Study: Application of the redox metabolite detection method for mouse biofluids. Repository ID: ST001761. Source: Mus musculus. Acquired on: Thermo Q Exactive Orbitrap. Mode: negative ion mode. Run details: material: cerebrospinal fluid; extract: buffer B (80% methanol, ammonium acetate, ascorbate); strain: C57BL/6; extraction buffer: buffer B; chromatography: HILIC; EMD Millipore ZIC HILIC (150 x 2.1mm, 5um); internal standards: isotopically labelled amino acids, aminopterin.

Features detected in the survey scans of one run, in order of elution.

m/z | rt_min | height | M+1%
456.836 | 19.07 | 2.4e4 | -
488.832 | 19.07 | 2.3e4 | -
169.124 | 19.07 | 2.2e4 | -
310.879 | 19.09 | 4.1e4 | -
350.872 | 19.09 | 3.4e4 | -
355.880 | 19.09 | 3.3e4 | -
394.853 | 19.11 | 5.6e4 | -
434.845 | 19.11 | 4.7e4 | -
418.868 | 19.11 | 3.2e4 | -
352.896 | 19.12 | 4.3e4 | -
500.817 | 19.12 | 3.1e4 | -
524.833 | 19.12 | 2.5e4 | -
606.783 | 19.12 | 2.5e4 | -
522.808 | 19.12 | 2.3e4 | -
340.911 | 19.12 | 2.1e4 | -
336.890 | 19.14 | 3.1e4 | -
412.887 | 19.14 | 3.0e4 | -
364.875 | 19.14 | 8.5e4 | -
291.896 | 19.14 | 6.0e4 | -
417.857 | 19.14 | 6.0e4 | -
303.904 | 19.14 | 5.4e4 | -
356.887 | 19.14 | 4.8e4 | -
409.869 | 19.14 | 4.3e4 | -
576.806 | 19.14 | 3.6e4 | -
408.859 | 19.14 | 3.0e4 | -
161.046 | 19.14 | 2.3e4 | -
370.890 | 19.14 | 2.2e4 | -
478.860 | 19.16 | 3.7e4 | -
311.893 | 19.17 | 7.0e4 | -
450.844 | 19.17 | 3.8e4 | -
568.817 | 19.17 | 3.1e4 | -
503.826 | 19.17 | 2.8e4 | -
558.803 | 19.17 | 2.8e4 | -
462.851 | 19.17 | 2.6e4 | -
93.019 | 19.17 | 2.6e4 | -
224.084 | 19.17 | 2.5e4 | -
391.869 | 19.17 | 2.4e4 | -
183.103 | 19.17 | 2.3e4 | -
470.840 | 19.19 | 2.7e4 | -
344.879 | 19.19 | 7.7e4 | -
